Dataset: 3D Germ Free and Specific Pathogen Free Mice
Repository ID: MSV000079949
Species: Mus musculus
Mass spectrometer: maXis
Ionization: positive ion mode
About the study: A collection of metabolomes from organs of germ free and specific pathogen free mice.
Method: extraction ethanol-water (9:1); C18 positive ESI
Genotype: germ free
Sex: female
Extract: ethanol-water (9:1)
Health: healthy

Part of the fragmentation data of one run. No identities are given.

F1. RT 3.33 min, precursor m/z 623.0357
data = {623.032: 100, 621.365: 47, 618.969: 47, 579.420: 54, 532.192: 41, 528.712: 47, 525.058: 58, 496.842: 43, 489.941: 42, 482.190: 54, 473.204: 44, 464.047: 71, 451.079: 41, 446.911: 44, 427.458: 64, 417.802: 55, 412.069: 50, 410.964: 41, 404.981: 56, 384.923: 51, 375.862: 56, 295.098: 44, 285.205: 48, 267.076: 66, 242.109: 54, 185.074: 46, 184.070: 43, 127.051: 42}

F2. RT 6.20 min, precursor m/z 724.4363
data = {518.293: 11, 497.055: 10, 477.108: 10, 455.179: 12, 454.175: 14, 453.163: 28, 452.523: 11, 446.841: 10, 443.080: 9, 439.203: 23, 438.194: 70, 437.190: 100, 437.153: 14, 414.008: 9, 369.809: 13, 355.138: 9, 351.197: 12, 315.187: 9, 312.823: 10, 308.119: 9, 307.223: 12, 222.876: 10, 211.017: 9, 205.074: 11, 193.074: 12, 167.070: 10, 129.107: 9, 104.111: 9}

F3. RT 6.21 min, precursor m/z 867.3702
data = {832.704: 3, 831.414: 3, 597.425: 3, 576.811: 3, 563.068: 3, 545.356: 3, 491.813: 3, 481.094: 3, 456.170: 7, 455.233: 3, 455.164: 15, 454.171: 32, 453.238: 6, 453.168: 100, 452.270: 3, 449.249: 4, 437.190: 12, 413.191: 3, 386.148: 3, 382.198: 3, 379.068: 3, 366.187: 3, 303.112: 3, 283.251: 3, 282.072: 3, 228.130: 3, 221.117: 3, 119.091: 3}

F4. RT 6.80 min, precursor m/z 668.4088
data = {665.443: 19, 632.254: 9, 580.359: 11, 515.310: 14, 496.334: 15, 478.342: 10, 443.235: 10, 417.136: 11, 409.184: 8, 393.234: 10, 387.113: 9, 385.191: 9, 379.176: 9, 363.260: 18, 330.215: 9, 313.276: 9, 305.202: 10, 297.233: 10, 296.110: 8, 248.040: 11, 221.262: 9, 195.065: 11, 184.074: 100, 181.083: 10, 164.934: 9, 155.017: 8, 135.085: 10, 104.111: 20}

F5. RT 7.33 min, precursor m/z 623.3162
data = {623.316: 45, 621.350: 6, 605.312: 6, 461.258: 10, 444.247: 7, 443.255: 27, 421.267: 7, 381.300: 7, 357.051: 13, 350.242: 9, 349.231: 10, 342.307: 9, 341.303: 33, 302.057: 7, 283.021: 35, 275.091: 6, 265.011: 18, 258.780: 7, 249.100: 5, 221.230: 6, 203.055: 6, 185.078: 20, 184.076: 100, 149.062: 6, 147.170: 7, 137.130: 6, 125.002: 15, 117.845: 6}

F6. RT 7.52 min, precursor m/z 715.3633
data = {653.339: 7, 601.444: 9, 575.499: 9, 562.322: 8, 456.337: 25, 455.337: 100, 413.086: 6, 412.206: 11, 393.302: 7, 353.260: 7, 347.216: 10, 341.301: 26, 311.148: 6, 299.117: 6, 289.136: 7, 268.266: 7, 267.265: 8, 240.088: 7, 190.089: 7, 189.076: 7, 185.078: 9, 184.074: 48, 183.921: 7, 129.070: 7, 125.138: 7, 125.011: 7, 115.043: 13, 104.115: 7}

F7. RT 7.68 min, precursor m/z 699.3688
data = {475.329: 7, 470.354: 7, 464.348: 7, 463.343: 9, 440.345: 20, 440.231: 6, 439.340: 100, 406.314: 6, 396.315: 6, 375.248: 7, 373.227: 6, 362.949: 6, 350.232: 7, 347.220: 12, 343.218: 10, 342.317: 6, 301.097: 5, 276.163: 6, 217.033: 6, 216.115: 5, 197.038: 6, 184.074: 25, 183.059: 6, 133.082: 6, 111.125: 6, 99.048: 12, 91.950: 7, 83.093: 7}

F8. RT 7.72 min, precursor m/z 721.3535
data = {721.356: 65, 717.149: 15, 577.514: 21, 500.305: 12, 482.193: 22, 462.320: 16, 461.319: 54, 443.290: 12, 440.342: 34, 439.338: 20, 437.258: 15, 421.332: 14, 421.267: 13, 421.221: 13, 382.901: 14, 378.294: 12, 345.237: 14, 329.176: 13, 320.051: 12, 283.021: 80, 273.097: 13, 265.105: 13, 265.008: 15, 204.186: 12, 184.074: 100, 166.857: 13, 146.982: 17, 102.077: 18}

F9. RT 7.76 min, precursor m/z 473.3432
data = {473.345: 100, 470.307: 10, 470.239: 9, 423.183: 12, 410.799: 10, 380.149: 9, 377.213: 12, 373.135: 10, 357.258: 9, 345.243: 11, 343.307: 12, 337.932: 12, 304.810: 9, 287.132: 13, 267.154: 8, 261.177: 9, 251.131: 9, 230.134: 9, 178.856: 9, 177.111: 13, 176.087: 11, 164.940: 8, 141.092: 10, 118.093: 13, 113.063: 11, 97.069: 14, 95.056: 12, 93.075: 14}

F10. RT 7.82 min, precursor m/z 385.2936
data = {385.291: 100, 383.330: 13, 383.158: 13, 359.045: 15, 349.240: 13, 333.228: 14, 327.231: 12, 325.347: 16, 324.338: 18, 302.929: 14, 284.239: 11, 209.190: 11, 205.079: 13, 202.005: 14, 201.091: 12, 197.100: 14, 175.151: 15, 173.100: 18, 168.082: 14, 163.023: 10, 147.120: 10, 142.952: 16, 137.033: 13, 123.125: 13, 118.096: 13, 116.960: 17, 107.942: 11, 93.073: 14}

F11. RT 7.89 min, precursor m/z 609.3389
data = {609.338: 100, 603.176: 2, 593.820: 2, 502.904: 2, 468.379: 4, 467.373: 5, 399.201: 3, 381.242: 2, 343.232: 3, 341.216: 2, 337.286: 2, 327.228: 3, 321.235: 4, 311.255: 5, 309.207: 3, 307.226: 4, 298.248: 2, 295.754: 3, 275.163: 2, 264.260: 2, 185.081: 3, 184.075: 57, 182.083: 2, 181.032: 3, 125.000: 3, 87.050: 3, 86.102: 4, 85.030: 3}

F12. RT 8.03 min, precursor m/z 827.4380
data = {683.614: 4, 556.323: 4, 553.228: 4, 503.399: 5, 486.594: 5, 471.231: 10, 429.223: 5, 427.212: 9, 426.217: 22, 425.212: 100, 421.246: 4, 372.421: 4, 365.203: 5, 343.218: 5, 339.289: 8, 313.272: 5, 299.169: 4, 269.159: 4, 244.904: 4, 235.154: 5, 234.880: 4, 184.075: 49, 164.930: 6, 163.119: 6, 144.979: 4, 142.954: 6, 135.122: 4, 134.054: 4}

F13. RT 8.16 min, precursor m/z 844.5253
data = {844.527: 14, 829.558: 9, 827.483: 11, 808.493: 12, 782.418: 9, 742.566: 9, 704.657: 10, 703.481: 9, 691.344: 8, 662.492: 9, 653.559: 9, 501.319: 11, 426.194: 11, 399.170: 9, 368.897: 11, 359.210: 9, 356.825: 10, 339.286: 9, 331.148: 8, 326.919: 9, 306.875: 10, 244.867: 8, 244.149: 9, 205.108: 9, 184.075: 100, 161.100: 12, 158.064: 9, 148.904: 9}

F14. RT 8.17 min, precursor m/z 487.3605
data = {487.363: 100, 485.403: 6, 445.285: 8, 443.269: 7, 442.324: 7, 432.351: 7, 390.155: 6, 385.345: 8, 372.940: 10, 363.113: 8, 355.209: 6, 349.233: 7, 349.181: 8, 338.258: 7, 326.312: 8, 283.098: 8, 282.189: 7, 277.212: 7, 271.022: 9, 264.267: 9, 255.939: 6, 236.089: 6, 213.154: 9, 164.927: 8, 151.144: 9, 139.072: 11, 136.090: 9, 133.101: 8}

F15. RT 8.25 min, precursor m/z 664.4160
data = {664.410: 13, 646.403: 4, 634.801: 6, 633.845: 4, 581.341: 4, 566.937: 4, 565.381: 5, 482.390: 7, 419.853: 5, 396.878: 5, 396.268: 4, 395.244: 5, 372.782: 4, 349.285: 5, 343.307: 5, 335.225: 4, 296.155: 5, 288.163: 4, 248.203: 5, 213.043: 5, 185.075: 15, 184.076: 100, 166.093: 6, 160.132: 4, 136.129: 5, 133.089: 5, 124.998: 4, 119.893: 4}

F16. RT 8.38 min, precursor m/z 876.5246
data = {876.530: 30, 872.612: 13, 867.781: 13, 838.398: 13, 820.736: 13, 816.453: 15, 725.531: 13, 708.821: 13, 691.443: 15, 690.662: 17, 689.649: 20, 664.381: 13, 661.407: 13, 600.497: 16, 599.497: 19, 576.400: 15, 575.365: 15, 511.131: 13, 491.201: 13, 473.183: 20, 450.214: 13, 395.303: 13, 389.213: 13, 239.134: 15, 184.074: 100, 105.083: 13, 86.101: 15, 77.045: 18}

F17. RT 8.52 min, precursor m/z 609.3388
data = {609.337: 100, 607.313: 10, 505.319: 10, 449.294: 8, 390.150: 9, 356.900: 9, 353.312: 9, 351.245: 13, 334.211: 8, 329.201: 9, 301.142: 8, 287.108: 9, 284.896: 9, 282.314: 8, 279.207: 9, 279.154: 10, 277.245: 8, 277.149: 9, 271.064: 12, 265.140: 9, 255.131: 8, 223.054: 9, 197.085: 8, 180.933: 9, 176.110: 10, 164.931: 17, 153.908: 10, 94.876: 11}

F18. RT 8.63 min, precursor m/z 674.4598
data = {672.451: 15, 639.424: 17, 624.665: 18, 534.387: 14, 489.252: 25, 486.262: 18, 471.252: 29, 433.185: 19, 401.151: 15, 397.136: 15, 392.286: 14, 386.211: 14, 379.286: 15, 377.265: 16, 375.284: 14, 347.256: 18, 334.248: 19, 333.155: 15, 323.187: 40, 323.151: 16, 293.227: 14, 281.254: 16, 269.125: 14, 267.123: 71, 226.123: 21, 195.104: 18, 184.075: 100, 177.127: 16}

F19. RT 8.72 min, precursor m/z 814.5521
data = {814.550: 9, 812.518: 9, 798.552: 6, 771.508: 5, 726.576: 5, 674.524: 8, 673.503: 5, 672.498: 6, 629.533: 5, 628.532: 10, 627.531: 14, 446.409: 5, 440.223: 5, 436.320: 5, 341.305: 11, 287.000: 5, 279.962: 5, 267.261: 5, 247.234: 5, 237.992: 5, 195.034: 5, 185.081: 11, 184.075: 100, 171.064: 5, 164.032: 5, 164.007: 5, 153.812: 5, 111.902: 5}

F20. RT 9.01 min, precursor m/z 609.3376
data = {609.342: 100, 531.390: 13, 469.347: 14, 466.148: 14, 382.272: 13, 349.181: 27, 339.008: 14, 337.096: 13, 326.804: 12, 313.164: 15, 307.105: 16, 289.210: 18, 286.735: 19, 281.038: 12, 270.286: 14, 266.995: 12, 255.122: 16, 249.172: 15, 247.124: 21, 237.177: 12, 237.107: 13, 181.193: 13, 176.076: 14, 155.191: 12, 142.940: 12, 136.090: 13, 125.144: 14, 121.100: 14}

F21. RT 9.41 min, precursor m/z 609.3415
data = {609.338: 100, 607.421: 10, 607.387: 22, 534.450: 10, 443.196: 11, 433.223: 9, 425.209: 13, 399.293: 10, 351.245: 11, 345.243: 12, 341.299: 13, 341.166: 14, 321.214: 11, 315.179: 9, 301.021: 9, 282.317: 20, 281.211: 12, 253.110: 10, 251.090: 10, 192.117: 13, 183.065: 10, 175.106: 12, 162.088: 10, 161.097: 10, 158.096: 13, 152.096: 13, 141.078: 10, 135.083: 15}

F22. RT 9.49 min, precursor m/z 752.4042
data = {713.387: 8, 712.377: 26, 711.384: 84, 711.142: 11, 710.381: 58, 709.469: 14, 709.379: 69, 693.352: 9, 688.603: 8, 613.558: 8, 613.551: 9, 547.466: 15, 433.741: 9, 389.306: 8, 386.277: 10, 361.271: 18, 301.132: 8, 263.131: 8, 236.137: 10, 194.020: 9, 184.075: 100, 179.106: 8, 176.147: 8, 146.988: 11, 125.109: 9, 121.106: 9, 104.143: 9, 103.055: 11}

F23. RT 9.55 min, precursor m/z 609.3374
data = {609.337: 100, 607.363: 12, 606.403: 13, 404.146: 12, 347.192: 16, 333.286: 15, 311.264: 14, 299.107: 12, 296.332: 13, 291.195: 12, 282.318: 22, 282.278: 13, 255.122: 13, 249.116: 14, 248.128: 12, 232.116: 13, 214.258: 15, 211.242: 13, 206.100: 16, 169.099: 11, 165.098: 17, 164.929: 11, 150.076: 14, 142.952: 13, 138.966: 13, 131.077: 14, 113.036: 13, 97.073: 15}

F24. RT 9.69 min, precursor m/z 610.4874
data = {607.304: 15, 575.379: 19, 520.586: 20, 520.114: 15, 505.397: 18, 503.489: 16, 477.308: 15, 454.149: 16, 437.221: 17, 415.032: 16, 387.255: 26, 312.103: 17, 311.294: 100, 301.215: 17, 298.351: 19, 296.151: 19, 282.342: 17, 282.312: 20, 200.027: 18, 197.086: 15, 178.092: 18, 177.119: 14, 176.934: 19, 162.106: 15, 156.143: 21, 109.844: 23, 99.083: 21, 80.997: 20}

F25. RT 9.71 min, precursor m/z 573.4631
data = {571.501: 24, 571.420: 100, 559.554: 12, 553.257: 13, 435.133: 12, 405.325: 13, 404.369: 13, 402.341: 16, 341.236: 14, 335.241: 13, 293.210: 16, 282.135: 14, 275.200: 13, 255.176: 15, 249.185: 12, 223.091: 13, 222.141: 12, 222.117: 12, 190.100: 15, 178.168: 14, 169.140: 19, 153.093: 13, 147.119: 14, 133.092: 12, 133.066: 13, 123.089: 14, 123.045: 14, 109.110: 13}

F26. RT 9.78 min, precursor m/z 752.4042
data = {750.452: 15, 713.401: 20, 712.379: 45, 711.922: 14, 711.377: 78, 710.385: 100, 709.536: 15, 709.381: 96, 696.665: 14, 667.408: 14, 560.095: 17, 537.391: 31, 361.145: 12, 356.300: 12, 337.330: 14, 332.727: 12, 327.224: 12, 241.164: 14, 233.190: 13, 230.140: 12, 203.103: 12, 184.080: 26, 173.132: 12, 159.143: 15, 125.002: 14, 124.102: 14, 114.142: 12, 89.063: 11}

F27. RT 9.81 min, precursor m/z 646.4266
data = {646.423: 100, 637.683: 22, 586.409: 41, 568.422: 20, 526.383: 23, 481.812: 18, 474.284: 23, 423.190: 19, 414.269: 20, 359.173: 19, 347.172: 28, 291.120: 25, 281.147: 18, 280.153: 30, 262.946: 19, 262.144: 25, 260.958: 20, 234.146: 29, 223.095: 24, 217.141: 18, 189.160: 20, 184.075: 19, 177.090: 19, 147.120: 18, 132.096: 18, 131.122: 21, 123.047: 19, 107.091: 19}

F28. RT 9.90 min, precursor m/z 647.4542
data = {647.452: 100, 645.411: 14, 592.405: 16, 536.870: 13, 522.332: 13, 453.280: 13, 442.302: 15, 417.273: 16, 407.324: 13, 391.285: 13, 386.233: 20, 385.231: 14, 380.210: 15, 321.075: 14, 297.071: 15, 264.273: 14, 220.213: 15, 214.115: 13, 209.081: 13, 196.088: 16, 194.089: 13, 189.171: 15, 147.116: 16, 134.075: 18, 132.109: 16, 128.072: 17, 119.052: 16, 82.070: 16}

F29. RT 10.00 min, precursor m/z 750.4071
data = {747.488: 8, 746.847: 7, 712.426: 7, 712.379: 11, 711.383: 74, 710.381: 43, 709.382: 100, 709.261: 10, 694.500: 7, 613.541: 7, 541.352: 7, 538.385: 9, 530.241: 7, 517.343: 7, 392.282: 9, 385.276: 11, 378.797: 7, 358.194: 7, 266.284: 8, 237.189: 9, 236.091: 7, 201.161: 7, 184.076: 27, 165.098: 8, 161.120: 8, 132.098: 7, 115.074: 8, 89.065: 16}

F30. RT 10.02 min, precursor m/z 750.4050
data = {750.413: 9, 748.866: 6, 747.518: 7, 712.380: 30, 711.936: 7, 711.373: 46, 710.383: 58, 709.478: 6, 709.380: 100, 691.568: 6, 600.226: 6, 590.501: 6, 565.069: 6, 553.355: 6, 537.399: 14, 490.658: 6, 385.275: 8, 339.285: 6, 307.303: 6, 239.100: 6, 235.132: 12, 232.143: 7, 184.072: 19, 161.087: 7, 154.086: 7, 127.017: 6, 125.089: 7, 95.052: 7}

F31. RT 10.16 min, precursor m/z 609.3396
data = {609.340: 100, 607.389: 19, 542.213: 10, 520.449: 13, 498.275: 10, 497.565: 14, 487.301: 11, 426.403: 10, 425.249: 11, 364.250: 19, 355.186: 12, 355.074: 11, 332.256: 11, 327.253: 12, 325.041: 13, 316.186: 10, 315.141: 12, 296.154: 10, 283.258: 10, 282.314: 31, 265.176: 10, 234.147: 10, 222.215: 11, 213.946: 12, 168.817: 10, 156.180: 11, 153.164: 10, 139.154: 11}

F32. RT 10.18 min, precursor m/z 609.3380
data = {609.338: 100, 606.431: 9, 593.578: 10, 539.587: 10, 520.572: 14, 435.207: 9, 415.287: 12, 365.252: 9, 347.207: 10, 337.655: 10, 323.177: 9, 322.159: 13, 317.325: 9, 305.247: 12, 291.083: 10, 285.181: 11, 284.266: 9, 282.311: 15, 268.299: 10, 253.113: 10, 230.146: 9, 220.999: 10, 207.134: 10, 186.999: 11, 144.078: 10, 133.085: 9, 100.114: 9, 95.099: 9}

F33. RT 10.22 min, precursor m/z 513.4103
data = {513.412: 100, 511.491: 7, 471.377: 11, 469.391: 8, 459.762: 8, 457.340: 7, 430.406: 9, 427.220: 7, 426.793: 7, 402.417: 8, 382.380: 7, 371.163: 7, 361.353: 8, 343.218: 8, 331.227: 7, 296.332: 7, 293.175: 8, 248.134: 9, 245.075: 8, 221.108: 7, 195.101: 10, 173.095: 8, 165.113: 8, 131.084: 9, 125.082: 8, 125.024: 7, 109.104: 10, 97.108: 8}

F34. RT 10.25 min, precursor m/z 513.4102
data = {513.413: 100, 511.423: 11, 511.370: 13, 495.196: 9, 476.453: 9, 471.386: 11, 466.328: 10, 425.386: 9, 416.130: 10, 408.417: 11, 393.401: 9, 392.404: 10, 380.277: 11, 344.911: 9, 343.211: 9, 327.177: 10, 301.249: 10, 293.171: 9, 275.230: 10, 231.024: 10, 221.153: 9, 201.133: 10, 199.044: 11, 193.091: 11, 173.137: 9, 124.093: 13, 123.045: 9, 89.011: 9}

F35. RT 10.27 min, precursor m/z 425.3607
data = {425.359: 100, 423.133: 12, 419.251: 9, 389.991: 10, 382.300: 18, 380.421: 11, 378.261: 12, 368.222: 13, 367.239: 10, 361.308: 15, 350.107: 10, 324.318: 13, 313.074: 9, 287.089: 9, 267.168: 10, 237.221: 11, 227.151: 9, 221.112: 11, 168.085: 10, 158.125: 9, 129.055: 9, 127.974: 10, 125.136: 13, 119.089: 9, 111.083: 9, 109.081: 9, 95.095: 13, 91.061: 9}

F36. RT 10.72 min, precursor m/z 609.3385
data = {609.342: 100, 607.618: 9, 571.562: 9, 543.376: 10, 520.164: 9, 517.375: 11, 511.429: 9, 492.369: 11, 465.307: 9, 444.241: 9, 439.006: 9, 414.676: 10, 383.228: 9, 325.106: 9, 321.158: 11, 315.258: 11, 307.318: 11, 283.320: 19, 282.313: 13, 275.144: 11, 272.112: 9, 253.107: 9, 251.033: 10, 240.119: 9, 206.060: 11, 166.060: 9, 123.123: 10, 109.071: 9}

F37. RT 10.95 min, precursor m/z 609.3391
data = {609.341: 100, 607.319: 11, 606.637: 10, 561.422: 10, 554.585: 10, 553.401: 11, 539.586: 10, 538.591: 11, 520.580: 13, 506.566: 11, 492.542: 13, 385.156: 11, 354.340: 12, 352.397: 11, 345.147: 12, 304.307: 13, 299.052: 12, 289.186: 10, 282.315: 36, 276.242: 14, 261.154: 12, 230.140: 10, 223.090: 13, 191.107: 12, 171.108: 10, 165.054: 10, 117.093: 10, 95.091: 13}

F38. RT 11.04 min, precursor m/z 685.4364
data = {685.438: 100, 683.762: 11, 683.389: 9, 632.271: 8, 625.382: 8, 597.310: 11, 546.458: 8, 475.292: 9, 466.815: 10, 430.098: 9, 415.288: 9, 410.969: 8, 387.804: 8, 373.190: 7, 359.320: 8, 338.778: 13, 337.228: 9, 314.119: 7, 288.164: 10, 273.121: 9, 273.088: 10, 237.111: 9, 227.027: 11, 224.060: 8, 221.000: 10, 208.883: 12, 167.128: 10, 113.064: 8}

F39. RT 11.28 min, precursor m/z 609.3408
data = {609.339: 100, 607.336: 26, 606.377: 13, 539.607: 23, 524.614: 13, 520.696: 12, 497.496: 16, 494.915: 15, 472.769: 13, 451.194: 13, 436.209: 15, 434.873: 15, 433.250: 15, 407.395: 14, 389.355: 16, 386.177: 17, 371.156: 12, 368.238: 14, 346.971: 14, 329.296: 13, 297.344: 16, 296.330: 12, 296.121: 12, 282.319: 15, 252.877: 14, 197.229: 16, 133.088: 15, 103.041: 14}

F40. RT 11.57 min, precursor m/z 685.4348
data = {685.436: 100, 683.430: 13, 636.571: 11, 609.536: 20, 601.479: 14, 599.526: 13, 598.320: 15, 594.591: 14, 570.384: 20, 556.132: 11, 483.395: 14, 470.213: 14, 432.368: 14, 396.973: 16, 395.339: 15, 385.153: 15, 382.206: 14, 369.183: 15, 357.153: 12, 326.269: 12, 319.077: 16, 259.033: 11, 191.082: 13, 161.138: 12, 161.057: 15, 140.081: 14, 133.090: 17, 89.063: 19}

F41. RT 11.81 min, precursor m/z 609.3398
data = {609.338: 100, 607.481: 15, 607.325: 16, 606.390: 12, 520.586: 12, 511.402: 11, 490.158: 11, 469.920: 13, 467.932: 13, 404.794: 11, 385.310: 11, 365.230: 14, 365.146: 12, 350.092: 11, 340.184: 10, 313.123: 11, 305.933: 12, 284.330: 11, 282.318: 30, 261.085: 11, 250.149: 10, 231.200: 13, 219.127: 10, 207.031: 10, 165.167: 11, 124.082: 13, 123.085: 16, 117.093: 10}

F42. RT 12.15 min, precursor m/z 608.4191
data = {608.423: 100, 606.475: 30, 589.952: 24, 551.361: 16, 538.618: 18, 525.505: 18, 473.343: 17, 453.002: 16, 381.336: 19, 379.203: 20, 344.339: 18, 342.350: 19, 314.330: 20, 296.325: 17, 295.153: 17, 287.273: 19, 283.313: 24, 282.316: 35, 271.113: 21, 258.278: 16, 239.122: 19, 237.223: 18, 205.199: 18, 198.996: 18, 164.083: 18, 158.963: 17, 123.043: 22, 82.951: 17}

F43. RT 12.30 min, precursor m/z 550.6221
data = {550.625: 100, 547.392: 10, 533.492: 10, 479.344: 11, 464.511: 27, 448.277: 10, 414.276: 9, 383.241: 12, 382.102: 9, 371.158: 10, 323.225: 13, 310.130: 9, 288.935: 10, 287.165: 10, 283.316: 12, 282.315: 28, 268.292: 11, 267.133: 12, 259.124: 11, 254.282: 21, 249.061: 11, 224.150: 12, 178.988: 9, 177.073: 9, 163.058: 10, 144.108: 9, 107.099: 9, 80.954: 10}

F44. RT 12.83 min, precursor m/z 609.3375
data = {609.338: 100, 607.408: 19, 606.470: 12, 571.537: 13, 548.562: 12, 539.277: 11, 521.582: 17, 520.574: 13, 492.561: 12, 491.169: 11, 422.933: 19, 382.998: 15, 355.066: 12, 327.216: 11, 282.314: 40, 277.066: 12, 268.302: 14, 267.055: 13, 252.885: 12, 239.229: 13, 233.967: 15, 196.152: 12, 184.204: 14, 173.155: 11, 165.113: 12, 160.971: 12, 124.090: 13, 102.070: 17}

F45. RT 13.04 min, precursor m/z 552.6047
data = {550.624: 100, 549.365: 21, 537.419: 17, 522.592: 16, 519.457: 15, 507.408: 15, 478.207: 19, 464.520: 36, 431.417: 16, 410.263: 19, 329.147: 17, 304.193: 17, 301.173: 19, 295.187: 16, 295.153: 15, 293.199: 19, 282.317: 91, 277.212: 17, 264.167: 16, 254.284: 47, 249.188: 15, 226.251: 17, 223.251: 15, 213.017: 17, 193.190: 16, 175.075: 16, 131.120: 14, 82.951: 16}

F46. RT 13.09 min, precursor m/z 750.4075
data = {746.827: 12, 713.431: 11, 712.380: 23, 711.383: 60, 710.387: 41, 709.380: 100, 683.140: 12, 639.359: 15, 555.426: 10, 501.441: 11, 425.178: 11, 413.088: 10, 357.169: 11, 354.937: 15, 352.891: 12, 343.227: 11, 294.960: 11, 291.040: 12, 275.089: 11, 270.986: 16, 247.213: 11, 241.125: 12, 195.002: 11, 185.124: 13, 158.968: 13, 148.936: 14, 135.012: 11, 124.089: 13}

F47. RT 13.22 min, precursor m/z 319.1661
data = {319.168: 100, 317.135: 15, 287.119: 11, 278.143: 10, 264.138: 12, 263.125: 9, 262.126: 12, 261.107: 11, 260.106: 11, 249.122: 11, 238.108: 19, 237.119: 23, 236.104: 16, 232.105: 13, 214.124: 10, 213.115: 22, 212.109: 14, 210.089: 13, 201.074: 10, 191.143: 10, 190.084: 14, 151.115: 15, 134.091: 10, 125.877: 13, 124.091: 11, 113.110: 12, 107.064: 10, 80.949: 13}

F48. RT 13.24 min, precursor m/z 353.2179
data = {306.290: 8, 293.162: 9, 282.138: 10, 275.124: 11, 271.162: 8, 254.141: 8, 242.146: 9, 231.143: 8, 230.142: 100, 229.143: 8, 221.117: 9, 213.124: 8, 198.098: 8, 191.968: 9, 189.117: 12, 184.077: 8, 172.091: 13, 164.929: 13, 160.087: 12, 149.095: 8, 148.090: 81, 147.117: 8, 130.102: 10, 124.090: 44, 122.088: 10, 107.066: 14, 103.059: 14, 93.121: 12}

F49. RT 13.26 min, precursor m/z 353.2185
data = {267.196: 7, 258.166: 6, 254.139: 8, 250.148: 7, 243.149: 6, 232.134: 8, 231.139: 11, 230.141: 100, 226.945: 6, 220.101: 8, 213.112: 8, 189.117: 8, 174.912: 6, 174.071: 8, 173.081: 13, 172.089: 12, 149.092: 6, 148.090: 94, 148.059: 7, 147.093: 9, 139.111: 7, 129.075: 8, 125.080: 9, 125.004: 6, 124.088: 29, 114.901: 7, 107.055: 7, 92.009: 9}

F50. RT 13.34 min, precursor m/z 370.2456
data = {368.412: 7, 313.174: 8, 272.166: 6, 271.169: 10, 268.260: 13, 254.135: 8, 252.911: 4, 247.167: 4, 230.065: 4, 229.104: 5, 213.111: 8, 204.115: 5, 189.113: 6, 166.101: 7, 165.113: 5, 156.917: 5, 150.112: 4, 149.091: 5, 148.091: 17, 133.110: 5, 133.044: 4, 126.096: 4, 125.094: 7, 124.091: 100, 123.100: 5, 108.062: 5, 107.066: 4, 59.055: 5}

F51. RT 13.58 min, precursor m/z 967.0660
data = {923.008: 23, 922.411: 18, 922.009: 100, 851.074: 10, 846.828: 11, 801.257: 15, 763.281: 16, 754.307: 9, 687.565: 12, 639.427: 14, 610.094: 10, 538.382: 9, 527.260: 11, 493.110: 9, 407.229: 9, 406.170: 9, 400.187: 9, 358.178: 8, 354.915: 9, 323.981: 12, 307.077: 9, 282.883: 11, 280.937: 9, 261.078: 10, 220.006: 9, 198.895: 10, 168.951: 11, 84.966: 11}
